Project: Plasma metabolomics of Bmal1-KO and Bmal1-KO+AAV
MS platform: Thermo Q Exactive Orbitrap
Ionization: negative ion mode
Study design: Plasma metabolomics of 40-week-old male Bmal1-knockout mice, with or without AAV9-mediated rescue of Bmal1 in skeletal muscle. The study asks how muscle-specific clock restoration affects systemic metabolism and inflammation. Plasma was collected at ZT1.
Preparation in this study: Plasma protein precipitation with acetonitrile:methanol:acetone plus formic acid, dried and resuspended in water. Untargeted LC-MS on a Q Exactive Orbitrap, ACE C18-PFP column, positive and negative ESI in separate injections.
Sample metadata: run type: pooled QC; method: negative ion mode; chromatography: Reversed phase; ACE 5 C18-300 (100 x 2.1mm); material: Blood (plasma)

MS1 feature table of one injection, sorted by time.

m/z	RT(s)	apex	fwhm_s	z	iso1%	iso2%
369.147	41	6.2e4	1	-	-	-
407.124	41	6.0e4	2	-	-	-
423.097	41	5.5e4	1	-	-	-
339.136	41	5.1e4	1	-	-	-
191.010	41	5.0e4	1	-	-	-
431.012	41	4.7e4	1	-	-	-
511.152	41	4.0e4	1	-	-	-
483.027	41	3.9e4	1	-	-	-
527.126	41	3.6e4	1	-	-	-
363.027	41	3.5e4	1	-	-	-
491.086	41	3.5e4	1	-	-	-
360.999	41	3.2e4	1	-	-	-
260.994	41	3.0e4	1	-	-	-
185.994	41	2.9e4	1	-	-	-
333.088	41	2.4e4	1	-	-	-
302.977	41	1.2e5	4	-	-	-
504.936	41	4.1e4	2	-	-	-
459.136	41	3.1e4	1	-	-	-
660.977	41	1.5e5	3	-	-	-
539.974	41	1.1e5	3	-	-	-
243.013	41	8.6e4	3	-	-	-
335.012	41	8.1e4	3	-	-	-
832.990	41	7.8e4	2	-	-	-
659.976	41	5.7e4	2	-	-	-
369.126	41	5.5e4	3	-	-	-
415.039	41	4.7e4	1	-	-	-
884.004	41	4.0e4	1	-	-	-
282.998	41	3.5e4	3	-	-	-
712.990	41	1.5e5	3	-	-	-
316.947	41	1.3e5	3	-	-	-
556.949	41	1.2e5	2	-	-	-
162.983	41	1.1e5	5	-	-	-
732.555	41	1.0e5	2	-	-	-
419.974	41	1.0e5	3	-	-	-
740.542	41	8.0e4	2	-	-	-
230.970	41	7.9e4	3	-	-	-
258.986	41	7.9e4	3	-	-	-
775.037	41	7.5e4	2	-	-	-
780.978	41	7.1e4	2	-	-	-
770.099	41	6.7e4	1	-	-	-
332.983	41	4.8e4	2	-	-	-
639.065	41	4.6e4	1	-	-	-
379.000	41	4.5e4	1	-	-	-
319.024	41	4.3e4	3	-	-	-
676.950	41	4.0e4	3	-	-	-
608.962	41	1.5e5	2	-	-	-
591.988	41	1.4e5	3	-	-	-
852.056	41	1.4e5	3	2	57	-
673.056	41	1.0e5	2	-	-	-
816.016	41	9.5e4	2	-	-	-
920.044	41	9.5e4	2	-	-	-
836.582	41	9.2e4	2	-	-	-
680.542	41	8.8e4	1	-	-	-
455.013	41	8.8e4	3	-	-	-
167.003	41	8.5e4	3	-	-	-
868.030	41	8.5e4	2	-	-	-
844.570	41	8.4e4	1	-	-	-
672.555	41	7.8e4	2	-	-	-
925.137	41	7.0e4	2	-	-	-
728.964	41	6.2e4	2	-	-	-
487.961	41	6.0e4	2	-	-	-
714.536	41	5.9e4	2	-	-	-
904.569	41	5.6e4	2	-	-	-
949.096	41	5.2e4	2	-	-	-
689.029	41	5.0e4	1	-	-	-
800.042	42	1.6e5	2	-	-	-
282.984	42	1.5e5	3	-	-	-
598.085	42	1.5e5	3	-	-	-
869.031	42	1.5e5	2	-	-	-
387.026	42	1.5e5	3	-	-	-
817.017	42	1.5e5	3	-	-	-
215.010	42	1.4e5	5	-	-	-
921.045	42	9.4e4	2	-	-	-
811.076	42	9.3e4	2	-	-	-
691.078	42	8.9e4	2	-	-	-
664.568	42	8.8e4	1	-	-	-
829.097	42	8.7e4	2	-	-	-
575.012	42	8.5e4	2	-	-	-
862.590	42	8.2e4	2	-	-	-
690.075	42	7.8e4	1	-	-	-
878.563	42	7.6e4	2	-	-	-
734.058	42	7.4e4	1	-	-	-
317.008	42	7.3e4	2	-	-	-
881.109	42	6.9e4	2	-	-	-
758.063	42	6.7e4	2	-	-	-
748.530	42	6.2e4	2	-	-	-
706.049	42	5.8e4	1	-	-	-
752.620	42	5.4e4	1	-	-	-
826.051	42	5.2e4	2	2	144	-
974.603	42	5.1e4	2	-	-	-
264.995	42	4.8e4	2	-	-	-
647.047	42	2.7e4	2	-	-	-
298.957	42	2.1e4	1	-	-	-
889.096	42	1.5e5	2	-	-	-
559.039	42	1.5e5	3	-	-	-
299.973	42	1.3e5	3	-	-	-
706.550	42	1.1e5	2	2	102	-
627.026	42	1.0e5	2	-	-	-
758.563	42	1.0e5	2	-	-	-
766.549	42	1.0e5	2	2	53	-
436.948	42	1.0e5	3	-	-	-
764.002	42	9.6e4	2	-	-	-
716.582	42	9.6e4	2	-	-	-
956.083	42	9.4e4	2	-	-	-
682.588	42	9.2e4	2	-	-	-
776.082	42	9.1e4	2	2	135	-
818.563	42	8.7e4	2	2	69	-
820.610	42	7.4e4	1	-	-	-
854.602	42	6.9e4	2	-	-	-
828.097	42	6.8e4	2	-	-	-
523.000	42	6.6e4	2	-	-	-
541.979	42	6.4e4	2	-	-	-
912.053	42	6.0e4	1	-	-	-
860.544	42	5.7e4	1	-	-	-
700.609	42	5.6e4	2	-	-	-
128.959	42	5.6e4	3	-	-	-
937.018	42	5.6e4	2	-	-	-
310.999	42	5.0e4	3	-	-	-
384.996	42	3.0e4	3	-	-	-
851.056	42	2.6e4	1	-	-	-
654.536	42	2.4e4	2	-	-	-
595.078	42	1.7e5	3	-	-	-
753.122	42	1.7e5	3	1	29	-
752.122	42	1.3e5	3	-	-	-
802.589	42	1.3e5	2	2	51	-
579.104	42	1.2e5	2	-	-	-
266.009	42	1.2e5	2	-	-	-
957.083	42	1.2e5	2	-	-	-
941.111	42	1.1e5	2	-	-	-
810.077	42	8.5e4	1	2	149	-
711.989	42	8.3e4	2	-	-	-
845.070	42	8.2e4	2	-	-	-
699.062	42	8.1e4	2	-	-	-
709.095	42	8.0e4	2	-	-	-
940.109	42	8.0e4	2	2	65	-
973.058	42	7.7e4	2	-	-	-
708.096	42	7.2e4	1	-	-	-
885.004	42	7.1e4	2	-	-	-
896.080	42	7.0e4	2	2	135	-
800.543	42	6.4e4	2	-	-	-
656.581	42	6.3e4	1	2	85	-
930.575	42	6.1e4	1	2	104	-
906.615	42	5.9e4	2	-	-	-
750.078	42	5.9e4	2	-	-	-
972.056	42	5.6e4	2	-	-	-
726.616	42	5.4e4	2	-	-	-
695.014	42	5.2e4	2	-	-	-
767.099	42	5.1e4	3	-	-	-
740.042	42	4.5e4	2	-	-	-
607.961	42	2.7e4	2	-	-	-
779.130	42	2.7e4	2	-	-	-
250.036	42	1.7e5	3	-	-	-
765.003	42	1.7e5	3	-	-	-
507.026	42	1.6e5	3	-	-	-
214.997	42	1.6e5	4	-	-	-
611.053	42	1.5e5	3	-	-	-
888.098	42	1.4e5	2	2	54	-
724.068	42	1.2e5	1	2	92	-
873.123	42	1.2e5	2	-	-	-
750.576	42	1.2e5	2	2	85	-
904.070	42	1.1e5	2	-	-	-
564.131	42	1.0e5	3	-	-	-
679.041	42	9.0e4	2	-	-	-
690.575	42	8.9e4	2	-	-	-
731.055	42	8.6e4	2	-	-	-
804.135	42	8.6e4	1	-	-	-
870.577	42	8.6e4	2	-	-	-
511.117	42	8.2e4	2	-	-	-
675.102	42	7.8e4	1	-	-	-
792.056	42	7.1e4	2	2	142	-
761.109	42	6.9e4	2	-	-	-
760.108	42	6.8e4	1	-	-	-
599.086	42	6.4e4	1	-	-	-
783.069	42	6.2e4	1	-	-	-
846.118	42	6.1e4	1	2	126	-
922.590	42	6.0e4	2	-	-	-
966.618	42	5.1e4	1	-	-	-
474.991	42	4.9e4	2	-	-	-
922.084	42	3.0e4	2	-	-	-
295.025	42	3.0e4	2	-	-	-
914.103	42	2.8e4	1	-	-	-
898.627	42	2.8e4	2	-	-	-
992.122	42	2.4e4	2	-	-	-
407.092	42	1.7e5	3	-	-	-
459.105	42	1.5e5	2	-	-	-
820.112	42	1.4e5	3	-	-	-
685.135	42	1.3e5	2	-	-	-
663.067	42	1.2e5	3	-	-	-
805.136	42	1.1e5	2	-	-	-
147.023	42	1.1e5	3	-	-	-
828.597	42	1.1e5	2	-	-	-
759.063	42	1.0e5	2	-	-	-
768.596	42	9.8e4	2	-	-	-
715.082	42	9.3e4	2	-	-	-
742.089	42	9.1e4	1	2	127	-
741.043	42	8.3e4	2	-	-	-
862.089	42	7.7e4	2	-	-	-
863.091	42	7.5e4	2	-	-	-
802.092	42	7.3e4	2	-	-	-
794.103	42	6.7e4	2	2	146	-
844.068	42	6.3e4	1	-	-	-
736.146	42	6.3e4	2	-	-	-
924.135	42	5.2e4	2	-	-	-
198.022	42	5.2e4	3	-	-	-
683.134	42	4.0e4	2	-	-	-
526.091	42	2.9e4	1	-	-	-
474.078	42	2.8e4	2	-	-	-
647.092	43	9.7e4	3	-	-	-
734.602	43	9.5e4	2	2	62	-
684.133	43	9.3e4	3	-	-	-
698.562	43	9.0e4	2	-	-	-
872.123	43	8.9e4	3	2	61	-
699.108	43	7.3e4	2	-	-	-
812.621	43	6.7e4	1	-	-	-
737.149	43	6.6e4	2	-	-	-
615.059	43	6.4e4	3	-	-	-
880.609	43	6.0e4	2	-	-	-
786.615	43	5.8e4	2	-	-	-
856.149	43	5.3e4	2	-	-	-
631.117	43	4.9e4	3	-	-	-
767.598	43	4.8e4	1	-	-	-
932.625	43	4.4e4	2	-	-	-
565.134	43	1.1e5	3	-	-	-
708.595	43	8.0e4	2	-	-	-
760.609	43	6.6e4	2	-	-	-
727.117	43	6.3e4	2	-	-	-
617.148	43	6.1e4	3	-	-	-
857.149	43	5.1e4	2	-	-	-
369.980	43	8.8e4	2	-	-	-
734.053	43	7.6e4	2	-	-	-
175.040	43	7.5e4	5	-	-	-
430.103	43	6.7e4	1	-	-	-
563.127	43	5.6e4	1	-	-	-
411.098	43	5.0e4	3	-	-	-
145.930	43	4.0e4	3	-	-	-
385.954	43	9.3e4	2	-	-	-
616.141	43	6.8e4	2	-	-	-
317.966	43	6.8e4	2	-	-	-
623.108	43	4.8e4	1	-	-	-
480.158	43	4.4e4	1	-	-	-
446.077	43	4.3e4	1	-	-	-
94.996	43	1.7e5	3	-	-	-
235.926	43	1.5e5	4	-	-	-
280.994	43	1.1e5	2	-	-	-
326.076	43	1.1e5	2	-	-	-
444.119	43	1.0e5	2	-	-	-
362.117	43	1.0e5	1	-	-	-
302.962	43	7.8e4	3	-	-	-
548.146	43	7.6e4	1	-	-	-
378.090	43	7.5e4	2	-	-	-
537.040	43	5.8e4	1	-	-	-
384.098	43	5.7e4	1	-	-	-
555.123	43	5.3e4	1	-	-	-
641.068	43	5.3e4	1	-	-	-
414.130	43	5.2e4	1	-	-	-
316.111	43	4.8e4	1	-	-	-
534.130	43	4.7e4	1	-	-	-
400.067	43	4.4e4	1	-	-	-
574.092	43	3.8e4	1	-	-	-
237.005	43	3.6e4	2	-	-	-
600.161	43	3.5e4	1	-	-	-
668.152	43	3.5e4	1	-	-	-
550.105	43	3.3e4	1	-	-	-
376.132	44	1.7e5	1	-	-	-
310.103	44	1.4e5	2	-	-	-
392.105	44	1.3e5	2	-	-	-
265.952	44	1.1e5	4	-	-	-
435.122	44	9.2e4	1	-	-	-
428.145	44	8.4e4	1	-	-	-
264.097	44	7.9e4	2	-	-	-
521.066	44	7.4e4	1	-	-	-
496.133	44	6.7e4	1	-	-	-
432.091	44	6.3e4	1	-	-	-
573.080	44	6.0e4	1	-	-	-
589.055	44	5.8e4	1	-	-	-
330.995	44	5.2e4	1	-	-	-
448.065	44	5.0e4	1	-	-	-
179.936	44	4.9e4	3	-	-	-
348.053	44	4.7e4	2	-	-	-
625.098	44	4.5e4	1	-	-	-
333.940	44	4.5e4	1	-	-	-
571.095	44	4.3e4	1	-	-	-
468.053	44	4.3e4	1	-	-	-
299.034	44	4.0e4	2	-	-	-
416.039	44	3.8e4	1	-	-	-
607.135	44	3.7e4	1	-	-	-
394.064	44	3.7e4	1	-	-	-
572.083	44	3.5e4	1	-	-	-
85.011	44	3.2e4	1	-	-	-
498.091	44	3.1e4	1	-	-	-
347.069	44	1.7e5	1	-	-	-
258.089	44	1.7e5	2	-	-	-
365.025	44	1.6e5	1	-	-	-
340.092	44	1.6e5	2	-	-	-
383.109	44	1.2e5	1	-	-	-
401.064	44	1.2e5	1	-	-	-
417.038	44	1.2e5	2	-	-	-
469.051	44	1.0e5	2	-	-	-
274.062	44	1.0e5	2	-	-	-
451.097	44	9.0e4	1	-	-	-
381.158	44	8.5e4	1	-	-	-
280.071	44	7.7e4	1	-	-	-
453.078	44	7.3e4	1	-	-	-
433.012	44	7.1e4	1	-	-	-
449.147	44	6.9e4	1	-	-	-
323.117	44	6.9e4	1	-	-	-
485.024	44	6.6e4	1	-	-	-
278.081	44	6.3e4	2	-	-	-
503.110	44	6.0e4	1	-	-	-
228.057	44	5.8e4	1	-	-	-
332.084	44	5.8e4	2	-	-	-
380.998	44	5.6e4	1	-	-	-
501.161	44	5.4e4	1	-	-	-
363.043	44	5.2e4	1	-	-	-
375.131	44	4.9e4	1	-	-	-
183.990	44	4.7e4	3	-	-	-
519.082	44	4.7e4	1	-	-	-
487.134	44	4.7e4	1	-	-	-
433.173	44	4.6e4	1	-	-	-
382.108	44	4.5e4	1	-	-	-
350.067	44	4.2e4	1	-	-	-
569.147	44	4.1e4	1	-	-	-
427.144	44	4.1e4	1	-	-	-
454.094	44	4.1e4	1	-	-	-
484.104	44	3.8e4	1	-	-	-
506.106	44	3.5e4	1	-	-	-
361.116	44	3.4e4	1	-	-	-
657.041	44	3.4e4	1	-	-	-
485.185	44	3.3e4	1	-	-	-
309.101	44	3.3e4	1	-	-	-
127.022	44	3.2e4	1	-	-	-
281.926	44	3.2e4	1	-	-	-
416.116	44	3.2e4	1	-	-	-
160.070	44	1.6e5	2	-	-	-
328.063	44	1.6e5	1	-	-	-
293.105	44	1.6e5	1	-	-	-
222.049	44	1.6e5	1	-	-	-
329.145	44	1.6e5	1	-	-	-
312.090	44	1.5e5	1	-	-	-
345.118	44	1.5e5	1	-	-	-
399.084	44	1.4e5	1	-	-	-
288.078	44	1.3e5	2	-	-	-
397.132	44	1.2e5	1	-	-	-
226.969	44	1.1e5	2	-	-	-
114.002	44	1.0e5	1	-	-	-
126.038	44	8.7e4	1	-	-	-
380.077	44	8.3e4	1	-	-	-
158.978	44	7.3e4	2	-	-	-
364.103	44	7.2e4	1	-	-	-
271.104	44	7.2e4	1	-	-	-
344.037	44	6.9e4	1	-	-	-
219.090	44	6.7e4	1	-	-	-
259.075	44	6.5e4	1	-	-	-
396.050	44	6.4e4	1	-	-	-
230.955	44	6.2e4	1	-	-	-
296.037	44	6.1e4	1	-	-	-
230.065	44	6.1e4	1	-	-	-
282.079	44	5.9e4	1	-	-	-
298.054	44	5.8e4	1	-	-	-
205.074	44	5.8e4	1	-	-	-
415.059	44	5.5e4	1	-	-	-
330.094	44	5.1e4	1	-	-	-
413.106	44	5.0e4	1	-	-	-
328.985	44	4.4e4	1	-	-	-
361.093	44	4.4e4	1	-	-	-
276.130	44	4.1e4	1	-	-	-
193.051	44	4.1e4	1	-	-	-
150.963	44	4.0e4	3	-	-	-
90.027	44	3.9e4	4	-	-	-
178.958	44	3.6e4	2	-	-	-
171.020	44	3.5e4	4	-	-	-
312.011	44	2.6e4	1	-	-	-
306.937	44	1.4e5	1	-	-	-
155.048	44	1.2e5	1	-	-	-
244.008	44	9.5e4	1	-	-	-
131.082	44	9.2e4	2	-	-	-
280.048	44	8.4e4	1	-	-	-
226.067	44	7.6e4	2	-	-	-
296.021	44	7.3e4	1	-	-	-
207.061	44	6.7e4	1	-	-	-
239.903	44	6.1e4	1	-	-	-
224.117	44	5.9e4	1	-	-	-
139.022	44	5.3e4	1	-	-	-
295.038	44	5.1e4	1	-	-	-
311.029	44	4.9e4	1	-	-	-
328.143	44	4.4e4	1	-	-	-
197.940	44	2.9e4	1	-	-	-
179.056	44	2.4e4	1	-	-	-
243.024	44	1.6e5	1	-	-	-
274.971	44	1.5e5	1	-	-	-
140.986	44	1.2e5	1	-	-	-
222.957	44	1.1e5	1	-	-	-
206.025	44	1.0e5	1	-	-	-
140.993	44	1.0e5	1	-	-	-
146.938	44	1.0e5	2	-	-	-
190.009	44	8.9e4	1	-	-	-
184.044	44	8.7e4	1	-	-	-
193.007	44	8.2e4	1	-	-	-
148.983	44	8.0e4	1	-	-	-
244.023	44	7.4e4	2	-	-	-
